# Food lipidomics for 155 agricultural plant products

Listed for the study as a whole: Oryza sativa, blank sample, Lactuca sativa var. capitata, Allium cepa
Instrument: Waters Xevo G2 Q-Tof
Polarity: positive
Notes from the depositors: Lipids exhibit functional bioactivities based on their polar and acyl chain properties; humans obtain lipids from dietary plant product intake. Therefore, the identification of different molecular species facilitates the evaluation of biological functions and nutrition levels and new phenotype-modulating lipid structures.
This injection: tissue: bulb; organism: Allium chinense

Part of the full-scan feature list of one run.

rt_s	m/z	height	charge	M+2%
338	760.588	8.6e2	-	-
338	842.666	7.7e2	-	-
338	279.162	4.6e2	-	-
338	648.628	3.9e2	-	-
338	171.151	8.1e2	-	-
338	716.517	6.2e2	-	-
338	670.635	5.6e2	-	-
339	759.567	9.6e2	-	-
339	695.462	4.1e2	-	-
339	870.707	3.7e2	-	-
339	761.580	5.1e2	-	-
339	642.626	4.7e2	-	-
339	715.505	4.8e2	-	-
339	673.480	3.6e2	-	-
339	662.611	3.6e2	-	-
339	833.621	7.2e2	-	-
339	651.651	6.9e2	-	-
339	183.153	6.1e2	-	-
339	692.516	5.7e2	-	-
339	392.293	4.5e2	-	-
339	118.085	3.8e2	-	-
340	844.627	3.7e2	-	-
340	170.131	9.8e2	-	-
340	785.601	6.2e2	-	-
340	128.107	5.9e2	-	-
340	169.134	5.9e2	-	-
340	301.210	3.5e2	-	-
340	690.518	9.6e2	-	-
340	859.660	6.4e2	-	-
340	139.123	4.4e2	-	-
340	830.661	2.9e2	-	-
341	450.355	3.5e2	-	-
341	873.625	8.2e2	-	-
341	917.564	7.5e2	-	-
341	856.683	5.4e2	-	-
341	167.034	4.8e2	-	-
341	149.025	9.9e2	-	-
341	279.156	4.5e2	-	-
341	978.762	8.0e2	-	-
341	594.596	4.2e2	-	-
342	859.636	7.5e2	-	-
342	427.383	5.3e2	-	-
342	786.606	4.9e2	-	-
342	338.341	4.6e2	-	-
342	697.477	4.5e2	-	-
342	783.564	6.8e2	-	-
342	761.597	5.1e2	-	-
342	114.091	4.6e2	-	-
342	207.162	4.5e2	-	-
342	785.584	4.4e2	-	-
342	151.125	2.9e2	-	-
342	188.958	8.2e2	-	-
342	979.732	7.0e2	-	-
342	251.182	5.5e2	-	-
342	165.141	3.8e2	-	-
342	155.118	3.6e2	-	-
342	429.375	3.0e2	-	-
342	219.171	2.9e2	-	-
343	704.614	5.8e2	-	-
343	718.525	5.5e2	-	-
343	167.037	5.1e2	-	-
343	860.638	3.5e2	-	-
343	691.514	6.3e2	-	-
343	995.761	4.8e2	-	-
343	786.573	4.6e2	-	-
343	979.767	7.8e2	-	-
343	640.636	5.4e2	-	-
343	886.643	4.9e2	-	-
343	397.383	4.5e2	-	-
343	714.511	9.5e2	-	-
343	854.675	6.6e2	1	-
343	1000.725	2.8e2	-	-
344	978.745	6.2e2	-	-
344	576.497	4.7e2	-	-
344	692.504	4.4e2	-	-
344	917.559	3.2e2	-	-
344	429.364	3.2e2	-	-
344	980.748	3.2e2	-	-
344	822.618	3.0e2	-	-
344	785.600	3.8e2	-	-
344	301.217	3.8e2	-	-
344	871.576	3.1e2	-	-
344	190.958	9.7e2	-	-
344	817.648	4.4e2	-	-
344	761.582	4.0e2	-	-
344	785.564	3.1e2	-	-
345	188.962	6.4e2	-	-
345	114.097	5.7e2	-	-
345	718.544	5.0e2	-	-
345	801.628	4.2e2	-	-
345	279.161	4.8e2	-	-
345	874.736	3.7e2	-	-
345	858.675	3.0e2	-	-
345	895.702	5.1e2	-	-
345	894.606	2.9e2	-	-
346	715.507	6.9e2	-	-
346	1051.727	8.1e2	-	-
346	816.625	6.4e2	-	-
346	978.766	5.0e2	-	-
346	183.149	4.1e2	-	-
346	821.635	3.6e2	-	-
346	887.566	9.5e2	-	-
346	786.595	6.1e2	-	-
346	714.482	5.7e2	-	-
346	822.631	4.7e2	-	-
346	279.156	4.4e2	-	-
346	427.382	4.4e2	-	-
346	338.338	3.6e2	-	-
346	1004.780	4.7e2	-	-
347	874.649	9.3e2	-	-
347	429.381	5.4e2	-	-
347	692.509	4.3e2	1	-
347	430.378	3.6e2	-	-
347	142.124	3.0e2	-	-
347	888.576	9.8e2	-	-
347	714.499	7.5e2	-	-
347	894.708	6.8e2	-	-
347	716.517	5.7e2	-	-
347	1047.780	5.1e2	-	-
347	915.563	4.4e2	-	-
347	887.544	9.2e2	-	-
347	450.352	7.0e2	-	-
347	111.094	6.1e2	-	-
347	129.103	4.8e2	-	-
347	155.121	3.2e2	-	-
348	874.634	6.3e2	-	-
348	1052.760	5.1e2	-	-
348	875.656	2.9e2	-	-
348	714.508	9.4e2	-	-
348	837.596	5.4e2	1	-
348	719.453	3.9e2	-	-
348	847.640	7.8e2	1	-
348	114.093	3.9e2	-	-
349	1047.755	4.3e2	-	-
349	875.679	3.4e2	-	-
349	199.168	4.6e2	-	-
349	872.578	4.5e2	-	-
349	889.570	3.0e2	-	-
349	894.696	2.9e2	-	-
349	844.685	8.0e2	-	-
350	654.616	6.1e2	-	-
350	854.698	6.0e2	-	-
350	761.584	5.4e2	-	-
350	859.641	4.5e2	-	-
350	601.524	4.3e2	-	-
350	854.668	9.5e2	-	-
350	190.959	7.8e2	-	-
350	338.338	4.0e2	-	-
350	575.501	4.0e2	-	-
350	889.581	3.1e2	-	-
350	872.638	8.6e2	-	-
350	679.424	8.3e2	-	-
350	111.092	8.0e2	-	-
350	697.473	4.0e2	-	-
351	690.514	9.9e2	-	-
351	419.314	4.7e2	-	-
351	715.503	3.6e2	-	-
351	860.631	3.6e2	-	-
351	392.288	5.2e2	-	-
351	170.132	9.0e2	-	-
351	759.574	7.7e2	-	-
351	1027.756	3.7e2	-	-
351	450.354	3.3e2	-	-
351	688.487	2.9e2	-	-
351	691.505	6.4e2	-	-
351	873.647	5.7e2	-	-
351	886.640	2.8e2	-	-
352	149.020	7.4e2	-	-
352	855.670	5.9e2	1	-
352	896.693	3.1e2	-	-
352	870.651	4.1e2	-	-
352	832.693	8.7e2	-	-
352	401.290	4.3e2	-	-
352	655.635	9.6e2	-	-
352	188.958	7.8e2	-	-
352	854.701	6.8e2	-	-
352	692.654	6.8e2	-	-
352	679.441	4.6e2	-	-
352	199.172	3.2e2	-	-
353	836.655	6.2e2	-	-
353	802.633	5.8e2	-	-
353	716.502	5.7e2	-	-
353	427.378	6.2e2	-	-
353	279.159	5.6e2	-	-
353	369.356	5.4e2	-	-
353	888.574	4.4e2	-	-
353	128.108	4.1e2	-	-
353	854.666	4.1e2	-	-
353	761.571	3.9e2	-	-
353	691.518	5.2e2	-	-
353	142.126	4.6e2	-	-
354	871.658	5.2e2	-	-
354	692.628	3.9e2	-	-
354	301.221	3.7e2	-	-
354	896.662	3.2e2	-	-
354	799.256	7.0e2	1	-
354	784.586	6.7e2	-	-
354	369.341	4.6e2	-	-
354	872.710	3.5e2	-	-
354	338.334	6.0e2	-	-
